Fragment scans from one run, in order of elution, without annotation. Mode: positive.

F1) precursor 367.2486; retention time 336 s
very strong (> 50 %) at m/z 367.248.
medium (5–20 %) at m/z 334.310, 365.232, 365.270.
weak (≤ 5 %) at m/z 95.090, 107.090, 151.078, 151.118.

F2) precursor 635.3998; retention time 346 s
very strong (> 50 %) at m/z 635.400.
medium (5–20 %) at m/z 563.379, 564.383.
weak (≤ 5 %) at m/z 246.043, 325.237, 337.239, 536.240, 565.386.

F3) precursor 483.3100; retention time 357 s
very strong (> 50 %) at m/z 483.311.
strong (20–50 %) at m/z 467.209, 478.217.
medium (5–20 %) at m/z 149.100, 199.993, 299.141, 333.244, 335.193, 343.133, 353.204, 409.347, 435.252, 460.206, 461.206, 468.212, 479.223, 481.293.
weak (≤ 5 %) at m/z 162.114, 181.981, 184.075, 442.195, 476.206.

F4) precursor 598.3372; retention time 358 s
very strong (> 50 %) at m/z 146.064, 162.059, 190.054, 208.065, 355.267, 462.269.
strong (20–50 %) at m/z 337.256, 356.271.
medium (5–20 %) at m/z 126.026, 147.069, 159.121, 191.057, 209.068, 209.136, 213.169, 227.145, 227.183, 245.156, 319.245, 338.259, 463.273, 480.280.

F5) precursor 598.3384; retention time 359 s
very strong (> 50 %) at m/z 146.065, 162.059, 190.054, 208.065, 355.266, 462.268.
strong (20–50 %) at m/z 337.256, 356.269.
medium (5–20 %) at m/z 126.025, 147.068, 159.121, 163.063, 191.056, 199.152, 209.069, 213.169, 227.147, 227.182, 245.156, 319.247, 338.258, 463.274.

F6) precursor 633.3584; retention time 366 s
very strong (> 50 %) at m/z 633.358.
medium (5–20 %) at m/z 85.033, 130.089, 144.106, 227.158, 261.139, 274.115, 357.283, 374.225, 375.228, 402.222, 449.260, 536.234, 563.378.
weak (≤ 5 %) at m/z 119.090, 121.106, 122.032, 131.089, 145.108, 411.254, 537.234, 548.352.

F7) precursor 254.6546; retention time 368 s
very strong (> 50 %) at m/z 93.074, 105.075, 107.090, 170.083, 225.136.
strong (20–50 %) at m/z 81.075, 91.059, 95.090, 97.972, 109.106, 119.090, 130.051, 133.105, 137.058, 143.059, 144.066, 177.090, 184.097, 204.114, 207.059, 216.133, 217.079.

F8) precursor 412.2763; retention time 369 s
very strong (> 50 %) at m/z 357.282.
strong (20–50 %) at m/z 358.285.
medium (5–20 %) at m/z 95.091, 107.090, 109.105, 119.090, 121.106, 133.106, 135.121, 147.122, 149.137, 161.136, 163.153, 175.153, 195.142, 201.168, 215.184, 221.158, 247.174, 261.190, 275.204, 395.226.

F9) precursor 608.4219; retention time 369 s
very strong (> 50 %) at m/z 357.282.
strong (20–50 %) at m/z 358.286, 449.260.
medium (5–20 %) at m/z 431.249, 447.245, 450.263, 467.270, 468.274.
weak (≤ 5 %) at m/z 161.137, 215.184, 247.174, 275.205, 339.270, 359.289, 394.268, 413.237, 432.251, 465.254.

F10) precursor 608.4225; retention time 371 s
very strong (> 50 %) at m/z 357.283.
strong (20–50 %) at m/z 358.286, 449.261, 467.271.
medium (5–20 %) at m/z 339.273, 431.250, 447.245, 450.263, 468.274.
weak (≤ 5 %) at m/z 215.183, 221.158, 247.174, 275.205, 359.289, 413.240, 432.253, 448.249, 465.254.

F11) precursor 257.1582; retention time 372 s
very strong (> 50 %) at m/z 225.137.
strong (20–50 %) at m/z 81.075, 93.074, 95.091, 105.075, 107.090, 109.106, 119.090, 121.106, 144.067, 147.120, 163.075, 170.083, 177.090, 178.097, 184.099, 193.042, 197.105, 203.064, 216.131, 217.079, 234.142.

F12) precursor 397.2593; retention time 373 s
very strong (> 50 %) at m/z 397.261.
strong (20–50 %) at m/z 85.033, 135.121, 147.120, 161.137, 357.284.
medium (5–20 %) at m/z 95.091, 107.090, 119.092, 121.105, 145.106, 149.137, 157.107, 159.119, 175.152, 189.172, 195.144, 201.168, 203.183, 215.181, 255.215, 358.287.

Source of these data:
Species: Mus musculus
Instrument: impact
Sample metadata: extract: 50% methanol; time: day 14 post-infection; treatment: Trypanosoma cruzi infection (CL+Luc); health: Chagas disease (infected); method: LC-MS C18 positive ESI, maXis Impact; latitude and longitude as deposited: 32.84 N, 117.26 W; material: feces; infection phase: post
Keywords: Chagas, fecal, Trypanosoma cruzi
